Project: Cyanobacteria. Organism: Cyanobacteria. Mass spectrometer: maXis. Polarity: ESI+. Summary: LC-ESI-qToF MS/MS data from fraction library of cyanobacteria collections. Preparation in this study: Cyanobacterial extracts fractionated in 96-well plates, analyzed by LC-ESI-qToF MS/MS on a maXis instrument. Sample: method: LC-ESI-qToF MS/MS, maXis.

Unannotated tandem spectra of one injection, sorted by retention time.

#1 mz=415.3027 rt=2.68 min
• 68.0639 → 36;
• 177.9960 → 35;
• 180.1954 → 42;
• 187.1086 → 35;
• 219.0993 → 1000;
• 220.1038 → 149;
• 237.1111 → 156;
• 238.1103 → 37;
• 356.1059 → 34;
• 374.0005 → 34

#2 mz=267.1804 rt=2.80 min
• 126.9580 → 234;
• 133.1005 → 377;
• 137.0617 → 346;
• 157.0538 → 286;
• 157.0987 → 255;
• 195.1429 → 242;
• 205.1244 → 277;
• 207.0885 → 230;
• 252.0399 → 251;
• 265.1399 → 1000

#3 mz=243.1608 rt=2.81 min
• 162.9736 → 107;
• 167.1021 → 121;
• 180.9841 → 167;
• 184.0727 → 87;
• 205.1204 → 120;
• 217.0523 → 84;
• 222.1096 → 87;
• 241.1044 → 1000;
• 241.1404 → 436;
• 241.2030 → 167

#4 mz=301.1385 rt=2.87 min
• 162.9716 → 151;
• 216.0367 → 109;
• 222.1163 → 118;
• 240.9840 → 130;
• 258.0516 → 681;
• 259.1294 → 147;
• 277.0622 → 121;
• 286.0481 → 1000;
• 287.0476 → 201;
• 299.1863 → 304

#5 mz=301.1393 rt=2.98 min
• 153.0177 → 27;
• 258.0527 → 398;
• 259.0545 → 48;
• 259.1290 → 34;
• 285.1472 → 20;
• 286.0479 → 1000;
• 287.0504 → 131;
• 288.0507 → 38;
• 299.1826 → 95

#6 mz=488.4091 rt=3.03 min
• 146.0338 → 825;
• 163.0777 → 778;
• 185.1274 → 810;
• 233.1462 → 794;
• 256.0584 → 762;
• 345.8616 → 857;
• 409.0993 → 889;
• 413.2604 → 936;
• 434.2856 → 1000;
• 471.3761 → 762

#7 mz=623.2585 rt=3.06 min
• 151.0397 → 82;
• 243.0685 → 87;
• 301.0687 → 418;
• 302.0689 → 101;
• 309.1140 → 89;
• 323.0511 → 1000;
• 324.0543 → 498;
• 340.0200 → 87;
• 505.2789 → 84;
• 610.0615 → 81

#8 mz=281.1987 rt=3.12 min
• 91.0519 → 583;
• 133.0675 → 656;
• 137.0049 → 563;
• 181.1210 → 854;
• 223.1303 → 1000;
• 241.1121 → 604;
• 254.1105 → 833;
• 258.0586 → 573;
• 279.1536 → 688;
• 279.1919 → 864

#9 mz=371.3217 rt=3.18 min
• 175.1409 → 482;
• 203.1451 → 473;
• 287.1958 → 464;
• 310.6722 → 546;
• 311.9431 → 727;
• 315.0962 → 892;
• 328.1914 → 500;
• 329.1148 → 527;
• 329.1927 → 1000;
• 369.2159 → 473

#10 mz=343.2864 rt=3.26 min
• 117.0573 → 552;
• 135.0788 → 948;
• 144.0569 → 594;
• 149.0937 → 833;
• 221.1080 → 1000;
• 223.1125 → 563;
• 242.2443 → 563;
• 274.0699 → 698;
• 278.1563 → 583;
• 341.1798 → 563

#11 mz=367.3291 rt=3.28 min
• 157.1215 → 198;
• 213.0556 → 198;
• 241.0998 → 194;
• 275.1514 → 194;
• 325.1451 → 330;
• 329.1951 → 370;
• 349.2583 → 278;
• 365.1948 → 802;
• 365.2313 → 488;
• 365.2673 → 1000

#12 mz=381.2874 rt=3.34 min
• 171.1154 → 105;
• 199.1476 → 100;
• 205.0136 → 100;
• 227.1035 → 102;
• 229.1002 → 188;
• 236.0486 → 119;
• 344.2741 → 122;
• 378.2292 → 160;
• 379.1985 → 117;
• 379.2449 → 1000

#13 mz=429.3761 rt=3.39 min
• 187.0335 → 468;
• 221.1325 → 468;
• 249.0777 → 450;
• 271.1013 → 468;
• 277.1660 → 468;
• 320.0828 → 477;
• 337.1599 → 514;
• 369.2006 → 459;
• 387.2306 → 514;
• 427.1954 → 1000

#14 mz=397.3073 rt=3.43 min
• 183.0599 → 633;
• 221.0611 → 722;
• 235.1409 → 666;
• 261.1045 → 622;
• 278.1469 → 744;
• 317.0849 → 711;
• 340.1911 → 1000;
• 379.2361 → 611;
• 395.2132 → 988;
• 395.2419 → 888

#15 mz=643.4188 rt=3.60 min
• 270.1435 → 315;
• 333.2029 → 1000;
• 334.2008 → 387;
• 483.2173 → 345;
• 495.0875 → 320;
• 524.2384 → 345;
• 550.2509 → 402;
• 565.2458 → 315;
• 584.2462 → 294;
• 641.2275 → 371

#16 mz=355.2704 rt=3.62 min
• 119.0885 → 695;
• 123.8823 → 671;
• 152.9507 → 683;
• 154.0132 → 854;
• 253.1609 → 719;
• 261.1707 → 658;
• 275.1944 → 732;
• 287.1519 → 671;
• 353.1807 → 963;
• 353.2268 → 1000

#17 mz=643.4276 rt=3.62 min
• 169.1020 → 65;
• 206.0892 → 68;
• 215.1148 → 67;
• 237.0921 → 68;
• 297.1054 → 67;
• 333.2029 → 1000;
• 334.2081 → 236;
• 395.1875 → 67;
• 570.2187 → 70;
• 603.1541 → 78

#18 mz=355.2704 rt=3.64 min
• 129.0710 → 500;
• 133.0968 → 690;
• 152.9457 → 510;
• 195.0970 → 520;
• 267.0507 → 520;
• 282.0430 → 520;
• 295.1679 → 1000;
• 299.2387 → 600;
• 312.2109 → 590;
• 326.1766 → 510

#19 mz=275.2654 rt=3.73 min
• 119.0893 → 711;
• 120.0871 → 649;
• 123.0808 → 1000;
• 133.1004 → 989;
• 141.1308 → 639;
• 147.1178 → 948;
• 173.1308 → 773;
• 191.0963 → 639;
• 239.1736 → 783;
• 273.1854 → 856

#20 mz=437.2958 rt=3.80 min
• 88.0276 → 105;
• 107.0893 → 92;
• 144.0792 → 263;
• 146.0952 → 89;
• 147.0829 → 100;
• 182.0554 → 127;
• 349.1658 → 90;
• 434.2824 → 132;
• 435.2173 → 105;
• 435.2750 → 1000

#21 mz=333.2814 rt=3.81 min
• 128.0199 → 312;
• 131.0863 → 312;
• 133.0993 → 328;
• 149.0957 → 284;
• 179.9610 → 426;
• 215.1447 → 443;
• 275.2020 → 563;
• 279.1705 → 300;
• 331.1549 → 295;
• 331.1885 → 1000

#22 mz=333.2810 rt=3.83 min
• 137.0925 → 293;
• 143.0832 → 315;
• 171.1167 → 321;
• 187.1485 → 326;
• 204.1375 → 283;
• 239.1465 → 288;
• 245.1786 → 494;
• 255.1725 → 842;
• 271.2066 → 369;
• 331.1891 → 1000

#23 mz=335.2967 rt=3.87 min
• 131.0859 → 113;
• 183.1207 → 73;
• 207.1167 → 72;
• 211.1479 → 72;
• 225.1252 → 149;
• 233.0785 → 78;
• 253.0639 → 91;
• 259.0590 → 91;
• 299.1942 → 109;
• 333.2037 → 1000

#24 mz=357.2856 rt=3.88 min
• 195.1171 → 421;
• 200.9355 → 346;
• 211.1363 → 361;
• 246.0423 → 451;
• 286.0450 → 473;
• 295.0559 → 429;
• 297.1444 → 647;
• 328.0487 → 406;
• 338.2029 → 353;
• 355.1878 → 1000

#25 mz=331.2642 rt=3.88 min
• 149.0955 → 697;
• 163.0034 → 724;
• 206.1148 → 894;
• 207.1826 → 737;
• 262.0876 → 632;
• 263.1904 → 592;
• 264.0433 → 776;
• 295.2255 → 1000;
• 314.0363 → 658;
• 329.1808 → 671

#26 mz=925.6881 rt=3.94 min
• 281.6872 → 91;
• 337.1063 → 89;
• 425.1865 → 82;
• 562.2390 → 86;
• 566.6777 → 87;
• 610.2980 → 89;
• 621.1059 → 87;
• 789.9913 → 154;
• 922.0126 → 1000;
• 923.0081 → 913

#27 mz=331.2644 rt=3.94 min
• 145.0945 → 895;
• 152.8751 → 617;
• 184.1290 → 744;
• 195.1091 → 733;
• 246.1418 → 1000;
• 254.1284 → 628;
• 274.0028 → 617;
• 275.1959 → 651;
• 295.1003 → 628;
• 329.2022 → 953

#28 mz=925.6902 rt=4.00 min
• 256.9783 → 64;
• 501.2867 → 76;
• 609.2834 → 69;
• 677.9869 → 76;
• 749.3939 → 68;
• 789.9990 → 75;
• 918.5654 → 59;
• 922.0098 → 1000;
• 923.0126 → 458;
• 924.0222 → 77

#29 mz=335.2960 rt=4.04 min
• 120.0682 → 277;
• 133.9636 → 282;
• 159.0822 → 272;
• 211.1460 → 418;
• 213.1632 → 390;
• 229.1132 → 338;
• 262.1747 → 319;
• 264.0401 → 277;
• 284.1302 → 272;
• 333.2024 → 1000

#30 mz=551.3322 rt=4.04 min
• 107.0480 → 202;
• 159.0764 → 170;
• 165.0173 → 174;
• 257.0449 → 792;
• 258.0471 → 221;
• 286.0781 → 158;
• 325.1048 → 392;
• 377.0996 → 1000;
• 378.0996 → 161;
• 431.1456 → 336

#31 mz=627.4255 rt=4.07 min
• 174.0677 → 1000;
• 183.0831 → 901;
• 201.1247 → 786;
• 331.0947 → 803;
• 507.2372 → 869;
• 552.1928 → 803;
• 564.2553 → 803;
• 606.5689 → 950;
• 608.1773 → 918;
• 611.2134 → 934

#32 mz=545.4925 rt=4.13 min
• 109.0692 → 855;
• 248.1282 → 951;
• 287.0182 → 919;
• 287.0552 → 887;
• 348.1804 → 855;
• 503.3208 → 1000;
• 505.2680 → 984;
• 505.3172 → 887;
• 506.1047 → 839;
• 523.1522 → 968

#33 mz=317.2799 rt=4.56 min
• 123.0786 → 303;
• 135.0789 → 336;
• 161.0262 → 336;
• 187.1036 → 349;
• 201.1594 → 355;
• 221.0874 → 355;
• 235.9957 → 375;
• 274.0931 → 303;
• 299.1949 → 1000;
• 315.2248 → 513

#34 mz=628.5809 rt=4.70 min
• 181.1264 → 422;
• 201.1000 → 397;
• 223.1214 → 422;
• 257.1198 → 413;
• 356.9012 → 570;
• 411.9980 → 438;
• 502.0643 → 413;
• 578.9704 → 413;
• 585.1624 → 1000;
• 587.1719 → 438

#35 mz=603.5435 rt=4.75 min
• 222.1856 → 153;
• 250.1796 → 1000;
• 251.1841 → 212;
• 263.0725 → 111;
• 363.2623 → 618;
• 364.2612 → 190;
• 437.1812 → 107;
• 476.3486 → 274;
• 477.3572 → 175;
• 589.4260 → 126

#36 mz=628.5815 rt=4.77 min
• 221.1496 → 606;
• 235.1438 → 674;
• 277.0394 → 798;
• 379.2628 → 910;
• 380.2784 → 629;
• 431.6696 → 730;
• 437.2934 → 719;
• 529.3582 → 674;
• 587.1616 → 1000;
• 588.1742 → 853

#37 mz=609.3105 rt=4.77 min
• 222.1830 → 204;
• 250.1788 → 1000;
• 251.1808 → 634;
• 363.2616 → 568;
• 364.2672 → 130;
• 365.2723 → 121;
• 476.3450 → 296;
• 477.3508 → 146;
• 589.4269 → 128;
• 591.1621 → 160

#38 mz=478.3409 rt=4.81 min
• 107.0532 → 359;
• 158.9600 → 310;
• 222.1770 → 338;
• 250.1784 → 1000;
• 322.6994 → 400;
• 390.0264 → 324;
• 397.2536 → 359;
• 447.5042 → 324;
• 470.2539 → 345;
• 475.3113 → 420

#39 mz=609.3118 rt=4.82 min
• 85.0796 → 115;
• 222.1820 → 139;
• 250.1800 → 1000;
• 251.1825 → 301;
• 363.2643 → 557;
• 364.2641 → 263;
• 476.3452 → 315;
• 477.3444 → 153;
• 589.4354 → 224;
• 606.9389 → 115

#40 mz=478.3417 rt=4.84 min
• 99.1056 → 463;
• 132.0551 → 545;
• 153.0924 → 545;
• 250.1806 → 900;
• 322.7143 → 482;
• 344.6530 → 500;
• 369.9108 → 527;
• 475.4329 → 482;
• 476.3523 → 1000;
• 476.7744 → 463

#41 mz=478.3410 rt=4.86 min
• 115.8377 → 611;
• 142.0816 → 622;
• 178.1238 → 611;
• 188.0218 → 678;
• 261.0815 → 611;
• 269.2819 → 622;
• 271.0151 → 678;
• 297.1011 → 622;
• 449.1218 → 600;
• 476.3454 → 1000

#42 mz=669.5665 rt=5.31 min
• 160.0205 → 650;
• 371.1651 → 860;
• 408.0986 → 590;
• 448.8020 → 550;
• 507.2331 → 580;
• 510.8102 → 520;
• 556.7730 → 560;
• 593.2800 → 1000;
• 594.2861 → 970;
• 653.2944 → 680

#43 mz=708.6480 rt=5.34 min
• 147.0843 → 694;
• 181.1054 → 694;
• 189.1261 → 653;
• 206.1142 → 640;
• 233.1889 → 1000;
• 254.1491 → 734;
• 336.2613 → 667;
• 541.8050 → 667;
• 642.0502 → 694;
• 706.3073 → 653

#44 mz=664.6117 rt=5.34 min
• 189.0960 → 701;
• 207.1324 → 687;
• 311.0695 → 731;
• 320.2319 → 701;
• 406.2841 → 925;
• 413.0214 → 701;
• 432.7539 → 806;
• 463.0426 → 687;
• 614.3495 → 716;
• 647.4364 → 1000

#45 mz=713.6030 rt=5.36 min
• 385.2211 → 924;
• 412.2055 → 943;
• 413.2564 → 943;
• 531.3572 → 1000;
• 592.4213 → 981;
• 606.7594 → 924;
• 628.8849 → 962;
• 697.8334 → 924;
• 699.3848 → 981;
• 711.3748 → 924

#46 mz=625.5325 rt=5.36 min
• 243.7307 → 738;
• 268.9825 → 836;
• 321.1551 → 787;
• 379.1454 → 771;
• 433.2720 → 836;
• 438.1978 → 820;
• 491.2160 → 902;
• 524.3221 → 869;
• 582.3526 → 754;
• 609.2222 → 1000

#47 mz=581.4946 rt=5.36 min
• 297.2358 → 416;
• 353.1685 → 416;
• 392.0342 → 424;
• 401.1754 → 432;
• 424.9505 → 1000;
• 436.0305 → 432;
• 439.2522 → 448;
• 504.6775 → 416;
• 522.1603 → 400;
• 554.1856 → 512

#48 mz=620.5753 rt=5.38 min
• 121.0675 → 717;
• 128.0597 → 469;
• 250.1893 → 549;
• 251.1755 → 469;
• 277.2157 → 1000;
• 377.2726 → 699;
• 455.2455 → 611;
• 470.0958 → 443;
• 603.4055 → 567;
• 617.3673 → 584

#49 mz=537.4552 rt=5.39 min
• 179.0684 → 1000;
• 232.0456 → 919;
• 243.1254 → 774;
• 259.1154 → 774;
• 288.0057 → 887;
• 288.1374 → 790;
• 339.1503 → 855;
• 424.0077 → 790;
• 501.0234 → 774;
• 507.4885 → 774

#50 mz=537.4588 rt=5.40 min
• 131.0832 → 820;
• 147.0411 → 722;
• 199.0955 → 1000;
• 200.1004 → 787;
• 212.0728 → 886;
• 255.0798 → 787;
• 423.8030 → 820;
• 501.0013 → 984;
• 501.3042 → 820;
• 507.5123 → 886

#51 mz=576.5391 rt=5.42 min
• 221.1452 → 514;
• 231.0375 → 514;
• 249.0872 → 429;
• 271.0751 → 495;
• 404.1700 → 477;
• 497.8354 → 438;
• 545.1734 → 457;
• 553.3056 → 448;
• 559.3879 → 1000;
• 560.3887 → 772

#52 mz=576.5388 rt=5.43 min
• 233.1886 → 506;
• 234.1994 → 321;
• 237.0919 → 286;
• 308.9364 → 286;
• 374.1910 → 315;
• 441.8707 → 286;
• 447.2534 → 321;
• 519.1140 → 298;
• 559.3787 → 1000;
• 574.3469 → 298

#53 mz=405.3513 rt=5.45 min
• 113.0941 → 862;
• 131.0808 → 776;
• 158.0110 → 862;
• 171.0656 → 810;
• 229.1449 → 828;
• 231.0402 → 845;
• 292.1362 → 759;
• 334.1863 → 793;
• 362.9872 → 862;
• 402.3635 → 1000

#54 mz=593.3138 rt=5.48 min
• 121.0959 → 600;
• 161.1352 → 612;
• 255.1335 → 650;
• 277.1757 → 612;
• 301.0641 → 1000;
• 313.0717 → 887;
• 361.2426 → 737;
• 391.0340 → 612;
• 557.1777 → 662;
• 575.1699 → 975

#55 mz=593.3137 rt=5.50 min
• 151.0361 → 867;
• 189.0112 → 611;
• 314.1370 → 589;
• 355.1376 → 600;
• 467.1041 → 900;
• 495.1051 → 967;
• 520.1066 → 800;
• 565.2089 → 733;
• 575.1646 → 789;
• 591.2087 → 1000

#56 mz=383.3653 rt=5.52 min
• 111.0104 → 80;
• 121.0627 → 104;
• 166.1030 → 101;
• 209.1176 → 148;
• 271.1525 → 1000;
• 272.1621 → 83;
• 277.2169 → 108;
• 278.2167 → 111;
• 363.2540 → 83;
• 381.2588 → 178

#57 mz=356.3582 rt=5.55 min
• 93.0681 → 87;
• 121.0632 → 138;
• 166.1036 → 89;
• 183.0412 → 89;
• 191.0190 → 87;
• 219.1367 → 89;
• 227.1271 → 1000;
• 228.1299 → 195;
• 329.1736 → 92;
• 337.2657 → 92

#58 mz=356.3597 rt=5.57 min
• 121.0724 → 167;
• 127.0057 → 96;
• 165.0928 → 85;
• 227.1252 → 1000;
• 228.1305 → 239;
• 229.1628 → 111;
• 289.1681 → 92;
• 320.2560 → 132;
• 338.0954 → 96;
• 347.0551 → 89

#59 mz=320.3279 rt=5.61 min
• 128.8667 → 787;
• 145.1001 → 770;
• 153.1270 → 722;
• 163.0728 → 869;
• 165.0965 → 918;
• 195.1324 → 705;
• 207.1149 → 722;
• 242.2848 → 935;
• 243.2830 → 1000;
• 259.0571 → 968

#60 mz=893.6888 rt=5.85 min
• 625.3211 → 797;
• 638.3123 → 594;
• 649.3354 → 940;
• 678.3589 → 624;
• 689.3471 → 1000;
• 703.3798 → 684;
• 704.3588 → 587;
• 717.3801 → 699;
• 735.3917 → 865;
• 890.2798 → 602
